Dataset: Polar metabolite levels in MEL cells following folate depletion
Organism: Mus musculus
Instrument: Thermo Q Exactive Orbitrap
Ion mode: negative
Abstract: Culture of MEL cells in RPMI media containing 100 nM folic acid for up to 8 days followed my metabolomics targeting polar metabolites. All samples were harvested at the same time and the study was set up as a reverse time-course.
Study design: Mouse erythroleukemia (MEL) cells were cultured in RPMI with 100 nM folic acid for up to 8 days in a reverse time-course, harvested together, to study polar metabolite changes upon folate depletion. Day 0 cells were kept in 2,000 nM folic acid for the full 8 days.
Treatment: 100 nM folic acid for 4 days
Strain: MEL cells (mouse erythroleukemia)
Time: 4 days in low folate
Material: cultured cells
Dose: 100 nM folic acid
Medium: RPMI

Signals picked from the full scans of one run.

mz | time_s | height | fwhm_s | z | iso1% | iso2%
95.980 | 554 | 4.0e5 | 25 | - | - | -
90.972 | 554 | 3.7e5 | 23 | - | - | -
854.136 | 554 | 3.0e5 | 9 | - | - | -
684.090 | 554 | 2.4e5 | 9 | - | - | -
116.960 | 554 | 1.8e5 | 23 | - | - | -
298.037 | 554 | 1.7e5 | 11 | - | - | -
194.992 | 554 | 1.4e5 | 14 | - | - | -
98.025 | 554 | 1.1e5 | 18 | - | - | -
134.048 | 554 | 9.8e4 | 9 | - | - | -
114.028 | 554 | 8.5e4 | 16 | - | - | -
443.142 | 554 | 8.3e4 | 14 | - | - | -
399.043 | 554 | 7.9e4 | 9 | - | - | -
128.983 | 554 | 4.8e4 | 9 | - | - | -
73.570 | 556 | 4.2e5 | 11 | - | - | -
121.041 | 556 | 3.0e5 | 11 | - | - | -
73.568 | 556 | 2.9e5 | 9 | - | - | -
382.064 | 556 | 2.1e5 | 9 | - | - | -
519.097 | 562 | 1.1e5 | 11 | - | - | -
515.233 | 564 | 4.1e4 | 29 | 1 | 31 | -
501.218 | 567 | 4.8e4 | 27 | 1 | 33 | -
505.080 | 573 | 8.4e4 | 20 | 1 | 35 | -
506.054 | 578 | 4.2e4 | 9 | 1 | 21 | -
507.096 | 580 | 2.5e4 | 16 | - | - | -
134.048 | 588 | 5.2e5 | 32 | - | - | -
108.043 | 590 | 4.0e5 | 9 | - | - | -
167.036 | 590 | 4.0e5 | 14 | - | - | -
175.053 | 590 | 3.7e5 | 16 | - | - | -
512.179 | 591 | 3.1e4 | 9 | - | - | -
511.126 | 591 | 2.6e4 | 11 | - | - | -
174.995 | 593 | 3.0e5 | 11 | - | - | -
507.079 | 594 | 5.0e4 | 14 | - | - | -
349.043 | 595 | 3.3e5 | 36 | - | - | -
508.083 | 595 | 1.5e5 | 7 | - | - | -
343.092 | 597 | 5.5e5 | 9 | - | - | -
123.902 | 597 | 4.5e5 | 76 | - | - | -
186.026 | 597 | 4.4e5 | 18 | - | - | -
253.003 | 599 | 4.9e5 | 23 | - | - | -
175.003 | 599 | 4.4e5 | 9 | - | - | -
202.004 | 599 | 3.2e5 | 16 | - | - | -
443.106 | 599 | 2.9e5 | 11 | - | - | -
506.064 | 599 | 8.1e4 | 5 | - | - | -
334.127 | 602 | 4.5e5 | 14 | - | - | -
175.008 | 602 | 3.7e5 | 9 | - | - | -
437.021 | 602 | 2.7e5 | 16 | - | - | -
215.005 | 602 | 2.5e5 | 21 | - | - | -
121.041 | 602 | 1.8e5 | 150 | - | - | -
510.159 | 602 | 8.2e4 | 9 | 1 | 14 | -
315.097 | 604 | 4.6e5 | 11 | - | - | -
114.020 | 604 | 4.0e5 | 11 | - | - | -
365.037 | 604 | 2.8e5 | 23 | - | - | -
301.066 | 604 | 2.4e5 | 11 | - | - | -
172.011 | 604 | 2.3e5 | 9 | - | - | -
349.028 | 604 | 2.2e5 | 9 | - | - | -
130.051 | 604 | 2.0e5 | 55 | - | - | -
133.028 | 604 | 1.9e5 | 9 | - | - | -
189.004 | 604 | 1.6e5 | 16 | - | - | -
230.983 | 604 | 1.0e5 | 16 | - | - | -
171.007 | 606 | 3.7e5 | 11 | - | - | -
300.050 | 606 | 3.4e5 | 23 | - | - | -
405.045 | 606 | 2.7e5 | 9 | - | - | -
103.999 | 606 | 2.3e5 | 62 | - | - | -
325.185 | 606 | 2.0e5 | 139 | - | - | -
187.988 | 606 | 2.0e5 | 7 | - | - | -
125.900 | 606 | 1.9e5 | 11 | - | - | -
175.081 | 606 | 1.5e5 | 9 | - | - | -
179.057 | 606 | 1.3e5 | 11 | - | - | -
129.056 | 606 | 1.2e5 | 48 | - | - | -
98.967 | 608 | 4.1e5 | 80 | - | - | -
447.993 | 608 | 3.7e5 | 18 | - | - | -
78.959 | 608 | 3.7e5 | 9 | - | - | -
392.053 | 608 | 3.3e5 | 34 | - | - | -
119.035 | 608 | 3.2e5 | 62 | - | - | -
135.971 | 608 | 2.3e5 | 62 | - | - | -
116.983 | 608 | 1.6e5 | 27 | - | - | -
290.968 | 608 | 1.5e5 | 11 | - | - | -
138.020 | 608 | 1.2e5 | 25 | - | - | -
259.023 | 608 | 8.8e4 | 9 | - | - | -
487.101 | 611 | 5.5e5 | 14 | 1 | 18 | -
466.004 | 611 | 4.7e5 | 16 | - | - | -
125.047 | 611 | 3.1e5 | 16 | - | - | -
96.978 | 611 | 3.0e5 | 27 | - | - | -
265.021 | 611 | 1.4e5 | 18 | - | - | -
168.025 | 611 | 1.2e5 | 11 | - | - | -
127.898 | 611 | 1.1e5 | 7 | - | - | -
125.901 | 611 | 1.1e5 | 7 | - | - | -
356.977 | 611 | 1.0e5 | 14 | - | - | -
212.003 | 611 | 9.6e4 | 9 | - | - | -
448.006 | 611 | 8.4e4 | 9 | - | - | -
95.980 | 613 | 4.6e5 | 185 | - | - | -
110.025 | 613 | 4.3e5 | 143 | - | - | -
90.972 | 613 | 3.6e5 | 16 | - | - | -
247.049 | 613 | 1.7e5 | 16 | - | - | -
489.078 | 613 | 1.6e5 | 11 | - | - | -
804.094 | 613 | 1.6e5 | 14 | - | - | -
298.071 | 613 | 1.5e5 | 9 | - | - | -
130.015 | 613 | 1.2e5 | 41 | - | - | -
73.030 | 613 | 1.2e5 | 21 | - | - | -
72.993 | 613 | 9.8e4 | 25 | - | - | -
144.031 | 613 | 7.8e4 | 14 | - | - | -
506.093 | 613 | 4.2e4 | 7 | - | - | -
386.067 | 615 | 5.5e5 | 59 | 1 | 33 | -
166.055 | 615 | 2.3e5 | 21 | - | - | -
471.027 | 615 | 1.4e5 | 34 | - | - | -
199.171 | 615 | 1.3e5 | 18 | - | - | -
273.039 | 615 | 9.1e4 | 9 | - | - | -
201.017 | 615 | 9.0e4 | 11 | - | - | -
124.041 | 615 | 8.8e4 | 44 | - | - | -
175.045 | 615 | 8.1e4 | 9 | - | - | -
269.249 | 615 | 8.0e4 | 14 | - | - | -
175.002 | 615 | 6.1e4 | 11 | - | - | -
323.030 | 618 | 3.4e5 | 16 | - | - | -
243.099 | 618 | 2.9e5 | 14 | - | - | -
164.057 | 618 | 2.0e5 | 18 | - | - | -
234.026 | 618 | 1.4e5 | 14 | - | - | -
125.901 | 618 | 1.4e5 | 9 | - | - | -
226.997 | 618 | 1.0e5 | 30 | - | - | -
289.021 | 618 | 1.0e5 | 14 | - | - | -
96.985 | 618 | 8.1e4 | 39 | - | - | -
501.218 | 618 | 6.4e4 | 18 | - | - | -
507.055 | 618 | 5.6e4 | 9 | 1 | 8 | -
515.234 | 618 | 5.6e4 | 7 | - | - | -
91.745 | 618 | 3.4e4 | 14 | - | - | -
322.045 | 620 | 2.4e5 | 11 | - | - | -
377.014 | 620 | 2.1e5 | 9 | - | - | -
203.068 | 620 | 1.7e5 | 25 | - | - | -
425.039 | 620 | 1.3e5 | 14 | - | - | -
370.061 | 620 | 9.9e4 | 21 | - | - | -
113.036 | 620 | 8.6e4 | 9 | - | - | -
111.020 | 620 | 8.4e4 | 34 | - | - | -
290.089 | 620 | 8.2e4 | 11 | - | - | -
245.034 | 620 | 7.2e4 | 16 | - | - | -
476.076 | 620 | 5.5e4 | 9 | - | - | -
377.044 | 620 | 5.5e4 | 16 | - | - | -
644.030 | 620 | 5.2e4 | 14 | - | - | -
505.073 | 620 | 2.7e4 | 5 | - | - | -
338.990 | 622 | 4.9e5 | 11 | - | - | -
379.030 | 622 | 3.7e5 | 11 | - | - | -
382.552 | 622 | 2.2e5 | 14 | - | - | -
246.969 | 622 | 1.8e5 | 11 | - | - | -
190.973 | 622 | 9.9e4 | 9 | - | - | -
434.072 | 622 | 7.2e4 | 11 | - | - | -
168.013 | 622 | 6.3e4 | 28 | - | - | -
193.036 | 622 | 6.2e4 | 11 | - | - | -
144.067 | 622 | 5.5e4 | 30 | - | - | -
424.043 | 622 | 3.8e4 | 9 | - | - | -
171.042 | 624 | 2.0e5 | 16 | - | - | -
254.698 | 624 | 1.5e5 | 14 | - | - | -
122.025 | 624 | 1.2e5 | 41 | - | - | -
280.021 | 624 | 1.1e5 | 11 | - | - | -
256.237 | 624 | 1.1e5 | 57 | - | - | -
145.051 | 624 | 8.6e4 | 28 | - | - | -
154.999 | 624 | 7.2e4 | 16 | - | - | -
145.062 | 624 | 5.7e4 | 28 | - | - | -
129.092 | 624 | 5.6e4 | 30 | - | - | -
166.023 | 624 | 5.5e4 | 32 | - | - | -
126.020 | 624 | 3.5e4 | 18 | - | - | -
218.031 | 627 | 4.6e5 | 57 | - | - | -
166.055 | 627 | 3.0e5 | 282 | - | - | -
127.999 | 627 | 2.1e5 | 50 | - | - | -
144.976 | 627 | 2.1e5 | 125 | - | - | -
432.560 | 627 | 1.8e5 | 11 | - | - | -
260.089 | 627 | 1.8e5 | 14 | - | - | -
866.131 | 627 | 1.1e5 | 11 | - | - | -
122.968 | 627 | 1.0e5 | 37 | - | - | -
90.028 | 627 | 5.9e4 | 28 | - | - | -
172.026 | 627 | 5.9e4 | 16 | - | - | -
189.052 | 627 | 5.6e4 | 11 | - | - | -
191.108 | 627 | 5.3e4 | 14 | - | - | -
154.014 | 627 | 5.0e4 | 16 | - | - | -
294.994 | 629 | 2.6e5 | 28 | - | - | -
363.099 | 629 | 2.6e5 | 16 | - | - | -
121.030 | 629 | 2.0e5 | 185 | - | - | -
489.995 | 629 | 1.5e5 | 14 | - | - | -
198.955 | 629 | 1.3e5 | 39 | - | - | -
112.012 | 629 | 1.0e5 | 32 | - | - | -
409.009 | 629 | 9.7e4 | 28 | - | - | -
144.031 | 629 | 7.2e4 | 11 | - | - | -
336.328 | 629 | 6.4e4 | 35 | - | - | -
115.077 | 629 | 5.9e4 | 32 | - | - | -
166.044 | 629 | 4.8e4 | 23 | - | - | -
164.036 | 629 | 3.7e4 | 9 | - | - | -
197.958 | 629 | 3.6e4 | 9 | - | - | -
229.083 | 631 | 3.6e5 | 16 | - | - | -
213.002 | 631 | 1.6e5 | 18 | - | - | -
511.964 | 631 | 1.6e5 | 11 | 1 | 25 | 13
295.071 | 631 | 1.3e5 | 14 | - | - | -
125.900 | 631 | 1.1e5 | 14 | - | - | -
208.047 | 631 | 1.0e5 | 25 | - | - | -
491.095 | 631 | 6.7e4 | 9 | - | - | -
539.068 | 631 | 5.4e4 | 9 | - | - | -
127.052 | 631 | 4.5e4 | 21 | - | - | -
120.973 | 631 | 4.5e4 | 11 | - | - | -
523.073 | 631 | 4.3e4 | 11 | - | - | -
239.017 | 634 | 3.8e5 | 14 | - | - | -
321.047 | 634 | 3.3e5 | 16 | - | - | -
75.009 | 634 | 3.1e5 | 55 | - | - | -
83.014 | 634 | 2.7e5 | 39 | - | - | -
130.999 | 634 | 1.5e5 | 32 | - | - | -
173.017 | 634 | 1.4e5 | 11 | - | - | -
255.478 | 634 | 9.1e4 | 14 | - | - | -
137.036 | 634 | 8.7e4 | 28 | - | - | -
129.025 | 634 | 8.2e4 | 23 | - | - | -
166.997 | 634 | 7.2e4 | 12 | - | - | -
389.035 | 634 | 6.8e4 | 16 | - | - | -
140.966 | 634 | 6.5e4 | 32 | - | - | -
369.023 | 634 | 5.8e4 | 9 | - | - | -
168.955 | 634 | 4.9e4 | 11 | - | - | -
258.922 | 634 | 4.8e4 | 16 | - | - | -
191.090 | 634 | 4.5e4 | 14 | - | - | -
343.030 | 634 | 4.1e4 | 12 | - | - | -
152.981 | 636 | 4.2e5 | 21 | - | - | -
247.031 | 636 | 4.2e5 | 16 | - | - | -
142.999 | 636 | 2.5e5 | 25 | - | - | -
96.978 | 636 | 2.5e5 | 16 | - | - | -
163.025 | 636 | 2.5e5 | 21 | - | - | -
149.034 | 636 | 1.5e5 | 39 | - | - | -
380.049 | 636 | 1.2e5 | 21 | - | - | -
131.024 | 636 | 1.1e5 | 25 | - | - | -
233.078 | 636 | 1.1e5 | 25 | - | - | -
423.041 | 636 | 1.0e5 | 14 | - | - | -
372.972 | 636 | 1.0e5 | 23 | - | - | -
407.099 | 636 | 9.5e4 | 16 | - | - | -
172.971 | 636 | 9.3e4 | 25 | - | - | -
405.030 | 636 | 9.3e4 | 14 | - | - | -
132.868 | 636 | 9.0e4 | 35 | - | - | -
425.004 | 636 | 8.2e4 | 14 | - | - | -
173.958 | 636 | 7.6e4 | 9 | - | - | -
174.963 | 636 | 7.4e4 | 14 | - | - | -
175.102 | 636 | 7.4e4 | 16 | - | - | -
112.041 | 636 | 6.9e4 | 46 | - | - | -
231.000 | 636 | 6.8e4 | 16 | - | - | -
353.037 | 636 | 6.6e4 | 14 | - | - | -
246.978 | 636 | 6.2e4 | 11 | - | - | -
219.034 | 636 | 5.7e4 | 7 | - | - | -
137.025 | 636 | 5.2e4 | 28 | - | - | -
293.998 | 636 | 5.1e4 | 12 | - | - | -
238.021 | 636 | 4.2e4 | 9 | - | - | -
249.027 | 636 | 4.2e4 | 9 | - | - | -
361.040 | 636 | 4.1e4 | 9 | - | - | -
294.030 | 636 | 4.0e4 | 9 | - | - | -
221.155 | 636 | 3.6e4 | 9 | - | - | -
140.012 | 638 | 2.2e5 | 14 | - | - | -
191.012 | 638 | 1.6e5 | 18 | - | - | -
390.983 | 638 | 1.5e5 | 21 | - | - | -
337.043 | 638 | 1.3e5 | 16 | - | - | -
184.048 | 638 | 1.0e5 | 14 | - | - | -
232.925 | 638 | 9.7e4 | 46 | - | - | -
200.021 | 638 | 7.9e4 | 28 | - | - | -
217.017 | 638 | 7.8e4 | 25 | - | - | -
154.948 | 638 | 7.5e4 | 25 | - | - | -
335.027 | 638 | 6.7e4 | 14 | - | - | -
100.012 | 638 | 5.5e4 | 21 | - | - | -
138.988 | 638 | 4.8e4 | 9 | - | - | -
487.022 | 638 | 4.7e4 | 9 | - | - | -
191.108 | 638 | 4.1e4 | 9 | - | - | -
131.072 | 638 | 3.6e4 | 9 | - | - | -
161.010 | 641 | 3.2e5 | 202 | - | - | -
419.069 | 641 | 2.4e5 | 21 | - | - | -
312.061 | 641 | 1.2e5 | 14 | - | - | -
253.218 | 641 | 9.3e4 | 78 | - | - | -
336.063 | 641 | 8.1e4 | 12 | - | - | -
114.936 | 641 | 6.7e4 | 7 | - | - | -
167.998 | 641 | 5.6e4 | 9 | - | - | -
159.067 | 641 | 5.2e4 | 21 | - | - | -
72.970 | 641 | 4.7e4 | 14 | - | - | -
140.036 | 641 | 4.2e4 | 14 | - | - | -
166.015 | 641 | 3.8e4 | 12 | - | - | -
173.046 | 641 | 3.3e4 | 12 | - | - | -
427.055 | 643 | 4.9e5 | 12 | 1 | 15 | -
390.038 | 643 | 3.9e5 | 55 | - | - | -
408.048 | 643 | 3.4e5 | 14 | - | - | -
201.052 | 643 | 2.1e5 | 12 | - | - | -
116.960 | 643 | 2.0e5 | 132 | - | - | -
219.063 | 643 | 1.9e5 | 14 | - | - | -
426.058 | 643 | 1.4e5 | 12 | - | - | -
283.265 | 643 | 1.4e5 | 122 | - | - | -
322.046 | 643 | 1.1e5 | 12 | - | - | -
421.040 | 643 | 9.1e4 | 18 | - | - | -
294.985 | 643 | 7.7e4 | 16 | - | - | -
135.945 | 643 | 7.5e4 | 48 | - | - | -
139.027 | 643 | 6.6e4 | 14 | - | - | -
113.036 | 643 | 5.1e4 | 18 | - | - | -
310.980 | 643 | 4.6e4 | 12 | - | - | -
157.051 | 643 | 4.4e4 | 12 | - | - | -
103.004 | 645 | 4.0e5 | 14 | - | - | -
406.033 | 645 | 2.1e5 | 14 | - | - | -
424.043 | 645 | 1.5e5 | 14 | - | - | -
326.990 | 645 | 1.3e5 | 12 | - | - | -
366.975 | 645 | 1.2e5 | 12 | - | - | -
246.074 | 645 | 1.2e5 | 12 | - | - | -
105.936 | 645 | 9.6e4 | 34 | - | - | -
435.056 | 645 | 9.0e4 | 23 | - | - | -
280.036 | 645 | 8.5e4 | 9 | - | - | -
266.089 | 645 | 8.3e4 | 16 | - | - | -
96.973 | 645 | 8.0e4 | 9 | - | - | -
228.063 | 645 | 7.5e4 | 9 | - | - | -
101.061 | 645 | 7.0e4 | 161 | - | - | -
294.084 | 645 | 6.1e4 | 18 | - | - | -
194.997 | 645 | 6.1e4 | 12 | - | - | -
210.018 | 645 | 5.9e4 | 12 | - | - | -
118.999 | 645 | 5.4e4 | 9 | - | - | -
504.951 | 645 | 4.9e4 | 9 | - | - | -
216.929 | 647 | 4.6e5 | 14 | - | - | -
307.008 | 647 | 4.1e5 | 14 | - | - | -
480.983 | 647 | 3.8e5 | 14 | - | - | -
314.906 | 647 | 3.2e5 | 12 | - | - | -
254.914 | 647 | 2.9e5 | 18 | - | - | -
273.002 | 647 | 2.9e5 | 16 | - | - | -
250.973 | 647 | 2.8e5 | 14 | 2 | 22 | -
118.952 | 647 | 2.7e5 | 18 | - | - | -
152.928 | 647 | 2.4e5 | 30 | - | - | -
412.884 | 647 | 2.2e5 | 12 | - | - | -
423.023 | 647 | 1.7e5 | 18 | - | - | -
98.974 | 647 | 1.6e5 | 21 | - | - | -
136.962 | 647 | 1.4e5 | 16 | - | - | -
96.973 | 647 | 1.4e5 | 9 | - | - | -
334.881 | 647 | 1.3e5 | 12 | - | - | -
330.954 | 647 | 1.3e5 | 9 | - | - | -
254.698 | 647 | 1.1e5 | 18 | - | - | -
314.994 | 647 | 1.1e5 | 12 | - | - | -
451.051 | 647 | 1.1e5 | 16 | - | - | -
265.149 | 647 | 9.2e4 | 35 | - | - | -
180.952 | 647 | 9.1e4 | 18 | - | - | -
245.007 | 647 | 8.3e4 | 9 | - | - | -
366.069 | 647 | 6.4e4 | 16 | - | - | -
252.925 | 647 | 6.2e4 | 16 | - | - | -
469.062 | 647 | 5.5e4 | 9 | - | - | -
97.001 | 647 | 5.1e4 | 12 | - | - | -
519.053 | 647 | 5.1e4 | 16 | - | - | -
417.093 | 647 | 4.7e4 | 18 | - | - | -
175.062 | 647 | 4.0e4 | 14 | - | - | -
96.995 | 647 | 4.0e4 | 9 | - | - | -
512.824 | 649 | 4.3e4 | 12 | - | - | -
174.947 | 650 | 4.5e5 | 18 | - | - | -
133.008 | 650 | 4.0e5 | 14 | - | - | -
292.924 | 650 | 3.0e5 | 12 | - | - | -
502.953 | 650 | 2.9e5 | 13 | 1 | 27 | -
136.950 | 650 | 2.7e5 | 18 | - | - | -
319.038 | 650 | 1.2e5 | 12 | - | - | -
382.552 | 650 | 1.1e5 | 14 | - | - | -
355.042 | 650 | 1.1e5 | 9 | - | - | -
125.900 | 650 | 8.9e4 | 9 | - | - | -
171.140 | 650 | 8.7e4 | 51 | - | - | -
378.983 | 650 | 8.0e4 | 16 | - | - | -
198.918 | 650 | 7.8e4 | 12 | - | - | -
476.960 | 650 | 7.3e4 | 14 | - | - | -
193.036 | 650 | 7.0e4 | 16 | - | - | -
611.149 | 650 | 6.9e4 | 14 | - | - | -
125.036 | 650 | 5.7e4 | 25 | - | - | -
332.032 | 652 | 3.2e5 | 14 | - | - | -
350.042 | 652 | 2.8e5 | 12 | - | - | -
230.992 | 652 | 2.5e5 | 12 | - | - | -
371.540 | 652 | 1.8e5 | 18 | - | - | -
744.089 | 652 | 1.8e5 | 14 | - | - | -
403.557 | 652 | 1.7e5 | 16 | 2 | 63 | -
386.017 | 652 | 1.6e5 | 18 | - | - | -
310.051 | 652 | 1.6e5 | 14 | - | - | -
325.042 | 652 | 1.0e5 | 14 | - | - | -
266.968 | 652 | 1.0e5 | 14 | - | - | -
143.108 | 652 | 9.6e4 | 51 | - | - | -
629.139 | 652 | 8.1e4 | 12 | - | - | -
852.117 | 652 | 7.1e4 | 12 | - | - | -
272.948 | 652 | 6.4e4 | 12 | - | - | -
158.945 | 652 | 5.3e4 | 16 | - | - | -
96.938 | 652 | 3.9e4 | 9 | - | - | -
308.993 | 654 | 4.6e5 | 12 | - | - | -
348.027 | 654 | 3.0e5 | 14 | - | - | -
154.997 | 654 | 2.3e5 | 12 | - | - | -
252.974 | 654 | 1.5e5 | 9 | - | - | -
345.024 | 654 | 1.4e5 | 14 | - | - | -
238.978 | 654 | 1.3e5 | 12 | - | - | -
72.993 | 654 | 1.3e5 | 16 | - | - | -
96.966 | 654 | 1.1e5 | 14 | - | - | -
159.011 | 654 | 9.5e4 | 14 | - | - | -
377.014 | 654 | 9.1e4 | 14 | - | - | -
348.039 | 654 | 8.4e4 | 9 | - | - | -
303.013 | 654 | 8.3e4 | 9 | - | - | -
424.056 | 654 | 6.1e4 | 14 | - | - | -
172.995 | 654 | 4.8e4 | 9 | - | - | -
96.944 | 654 | 4.4e4 | 16 | - | - | -
132.974 | 657 | 2.7e5 | 14 | - | - | -
277.034 | 657 | 2.3e5 | 14 | - | - | -
386.971 | 657 | 1.7e5 | 12 | - | - | -
201.039 | 657 | 1.6e5 | 11 | - | - | -
323.063 | 657 | 1.5e5 | 67 | - | - | -
199.002 | 657 | 1.5e5 | 16 | - | - | -
299.016 | 657 | 1.3e5 | 9 | - | - | -
261.027 | 657 | 1.3e5 | 23 | - | - | -
133.024 | 657 | 1.2e5 | 14 | - | - | -
168.013 | 657 | 6.4e4 | 12 | - | - | -
188.972 | 657 | 6.1e4 | 9 | - | - | -
319.012 | 657 | 5.5e4 | 9 | - | - | -
144.067 | 657 | 5.5e4 | 9 | - | - | -
161.046 | 659 | 3.4e5 | 18 | - | - | -
316.955 | 659 | 3.1e5 | 11 | - | - | -
133.065 | 659 | 2.6e5 | 16 | - | - | -
387.011 | 659 | 2.1e5 | 11 | - | - | -
647.921 | 659 | 1.8e5 | 9 | - | - | -
445.055 | 659 | 1.8e5 | 14 | - | - | -
235.992 | 659 | 1.8e5 | 16 | - | - | -
